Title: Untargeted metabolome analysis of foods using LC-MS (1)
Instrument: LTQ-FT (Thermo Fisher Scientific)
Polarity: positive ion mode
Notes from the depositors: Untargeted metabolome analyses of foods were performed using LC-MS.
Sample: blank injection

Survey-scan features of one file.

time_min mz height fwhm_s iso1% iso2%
80.17 424.966 3.9e3 12 - -
80.17 394.612 3.5e3 12 - -
80.17 458.278 3.3e3 19 31 -
80.17 355.230 3.2e3 36 - -
80.17 502.231 2.5e3 15 - -
80.20 413.233 2.9e3 111 - -
80.24 613.797 4.4e3 13 - -
80.24 552.434 3.9e3 26 - -
80.24 342.254 2.8e3 26 - -
80.28 789.151 4.8e3 11 - -
80.28 394.586 3.1e3 13 - -
80.28 424.936 2.7e3 11 - -
80.31 424.950 2.6e3 25 - -
80.35 552.423 4.8e3 19 - -
80.35 283.263 2.7e3 34 - -
80.38 313.237 2.7e3 19 - -
80.41 394.592 3.9e3 19 - -
80.41 460.355 2.9e3 26 - -
80.41 920.697 2.8e3 22 - -
80.41 502.206 2.5e3 29 - -
80.41 1104.823 2.5e3 15 - -
80.45 1381.010 3.4e3 21 - -
80.45 424.954 3.1e3 23 - -
80.45 342.254 2.9e3 17 - -
80.49 399.253 2.5e3 99 - -
80.53 297.242 5.4e3 8 20 -
80.53 377.291 2.5e3 47 - -
80.56 613.812 6.1e3 15 - -
80.56 249.206 3.9e3 36 - -
80.56 198.185 2.8e3 106 - -
80.56 460.363 2.5e3 17 - -
80.59 381.243 4.4e3 118 - -
80.59 552.453 4.1e3 17 - -
80.59 1381.078 3.3e3 19 - -
80.59 342.254 3.0e3 34 - -
80.59 269.211 2.5e3 28 - -
80.63 394.605 3.5e3 10 - -
80.63 355.230 3.3e3 52 - -
80.66 458.278 3.7e3 36 - -
80.66 357.245 3.2e3 19 - -
80.66 392.287 3.0e3 45 - -
80.70 440.267 4.5e3 81 - -
80.70 394.616 4.0e3 33 - -
80.70 1104.875 2.6e3 42 - -
80.73 297.242 5.8e3 13 - -
80.73 552.460 4.9e3 21 - -
80.73 424.970 4.2e3 31 - -
80.73 424.978 3.5e3 8 - -
80.84 332.279 3.1e3 15 - -
80.84 431.243 2.7e3 84 - -
80.84 502.217 2.6e3 10 - -
80.88 613.821 6.1e3 6 - -
80.88 373.240 5.4e3 49 - -
80.88 297.242 5.4e3 8 - -
80.88 394.600 3.2e3 10 - -
80.88 424.954 3.2e3 10 - -
80.91 283.263 3.3e3 37 - -
80.91 920.722 2.7e3 23 - -
80.95 552.450 4.6e3 25 - -
80.95 424.964 3.8e3 16 - -
80.98 378.285 4.6e3 88 - -
81.01 297.242 4.9e3 16 - -
81.01 920.741 2.9e3 29 - -
81.01 422.256 2.5e3 41 - -
81.05 360.274 4.4e3 226 - -
81.08 332.279 2.9e3 18 - -
81.11 613.809 5.8e3 8 - -
81.11 552.431 3.7e3 16 - -
81.15 357.245 3.2e3 96 - -
81.18 249.206 3.4e3 14 - -
81.21 552.444 4.7e3 14 - -
81.21 424.958 4.7e3 20 - -
81.21 394.603 4.5e3 16 - -
81.21 920.722 2.9e3 24 - -
81.21 502.224 2.9e3 37 - -
81.24 422.257 3.0e3 18 - -
81.24 460.375 2.8e3 42 - -
81.24 269.211 2.8e3 43 - -
81.28 311.222 6.1e3 18 30 -
81.28 424.960 3.6e3 18 - -
81.31 789.206 5.2e3 49 - -
81.31 358.368 5.1e3 28 - -
81.35 283.263 3.1e3 34 - -
81.35 413.233 2.6e3 70 - -
81.35 295.227 2.5e3 22 - -
81.38 342.254 2.9e3 42 - -
81.41 297.242 5.5e3 18 - -
81.41 552.449 4.7e3 37 - -
81.41 440.267 4.5e3 18 - -
81.41 460.380 2.7e3 37 - -
81.41 355.230 2.5e3 14 - -
81.48 789.226 5.5e3 12 - -
81.48 552.467 5.1e3 12 - -
81.48 394.621 3.5e3 12 - -
81.48 502.244 3.0e3 12 - -
81.58 424.949 5.1e3 14 - -
81.58 394.596 4.9e3 8 - -
81.58 920.704 3.7e3 10 - -
81.58 460.360 3.3e3 12 - -
81.58 502.214 3.2e3 20 - -
81.58 1104.830 3.0e3 10 - -
81.61 552.435 4.8e3 17 - -
81.61 345.282 2.6e3 41 34 -
81.64 458.278 3.5e3 63 - -
81.68 269.211 2.6e3 13 - -
81.72 613.839 5.8e3 19 - -
81.72 297.242 5.2e3 17 29 -
81.72 552.457 3.5e3 29 - -
81.72 342.254 3.2e3 32 - -
81.72 920.740 2.9e3 33 - -
81.76 283.263 3.1e3 29 - -
81.76 394.614 2.6e3 50 - -
81.82 394.606 4.0e3 6 - -
81.82 424.959 3.9e3 17 - -
81.82 249.206 3.1e3 116 - -
81.93 311.222 5.3e3 17 - -
81.96 552.425 4.6e3 13 - -
81.96 424.941 4.3e3 33 - -
81.96 394.590 3.5e3 15 - -
81.96 1381.002 3.4e3 11 - -
81.96 460.357 2.9e3 37 - -
81.96 422.257 2.6e3 34 - -
82.00 332.279 4.2e3 37 - -
82.03 613.815 5.6e3 21 - -
82.03 373.240 5.1e3 50 - -
82.03 424.947 3.7e3 35 - -
82.07 1381.024 3.6e3 15 - -
82.07 920.705 2.9e3 34 - -
82.07 281.247 2.4e3 17 - -
82.11 552.436 4.3e3 27 - -
82.11 458.278 3.7e3 11 - -
82.11 460.363 3.1e3 39 - -
82.11 690.554 2.6e3 13 - -
82.14 613.789 6.1e3 27 - -
82.14 552.412 4.1e3 17 - -
82.14 424.935 2.9e3 15 - -
82.17 295.227 2.6e3 17 - -
82.25 552.415 3.1e3 14 - -
82.28 297.242 6.0e3 14 22 17
82.28 311.222 5.3e3 16 33 -
82.28 394.585 2.9e3 21 - -
82.28 424.937 2.7e3 12 - -
82.31 690.514 6.2e3 19 - -
82.31 789.162 4.2e3 12 - -
82.31 920.681 2.8e3 14 - -
82.38 552.427 5.8e3 14 - -
82.38 394.598 4.0e3 32 - -
82.38 424.950 4.0e3 20 - -
82.38 502.209 2.8e3 35 - -
82.38 281.247 2.7e3 18 - -
82.41 253.086 5.3e3 13 - -
82.41 342.254 4.2e3 43 - -
82.41 399.254 2.9e3 26 - -
82.41 394.593 2.6e3 14 - -
82.41 295.227 2.5e3 45 - -
82.44 789.179 5.1e3 16 - -
82.44 392.287 2.5e3 40 - -
82.47 613.839 4.3e3 16 - -
82.47 378.285 3.5e3 122 - -
82.47 552.455 3.3e3 16 - -
82.47 378.248 2.5e3 26 - -
82.50 283.263 3.5e3 16 - -
82.50 355.230 2.6e3 73 - -
82.54 552.441 4.7e3 18 - -
82.57 789.191 4.9e3 10 - -
82.57 332.279 4.6e3 16 - -
82.57 345.282 3.1e3 57 - -
82.61 424.956 3.9e3 20 - -
82.61 460.368 3.1e3 8 - -
82.61 502.218 2.6e3 16 - -
82.68 311.221 5.8e3 12 - -
82.68 454.283 2.5e3 18 - -
82.71 789.165 4.7e3 14 - -
82.71 552.423 4.2e3 12 - -
82.71 283.263 3.2e3 12 - -
82.71 269.211 2.9e3 47 - -
82.71 502.202 2.8e3 14 - -
82.74 422.256 2.5e3 58 - -
82.78 424.936 3.4e3 12 - -
82.78 460.349 2.7e3 16 - -
82.81 373.240 5.9e3 49 - -
82.81 789.153 4.9e3 12 - -
82.81 552.414 4.4e3 16 - -
82.81 1380.975 3.5e3 12 - -
82.81 920.670 2.8e3 14 - -
82.84 458.278 3.9e3 66 29 -
82.84 357.245 2.5e3 26 - -
82.90 311.221 5.3e3 25 - -
82.90 413.233 2.9e3 66 - -
82.94 613.809 5.9e3 17 - -
82.94 552.428 3.9e3 46 - -
82.94 424.950 3.8e3 17 - -
82.94 422.295 3.0e3 13 - -
83.00 422.293 3.9e3 177 - -
83.00 378.248 2.8e3 45 - -
83.03 394.592 3.5e3 13 - -
83.03 281.247 2.9e3 50 - -
83.03 460.357 2.5e3 19 - -
83.06 332.279 4.4e3 40 23 -
83.06 1104.829 2.6e3 46 - -
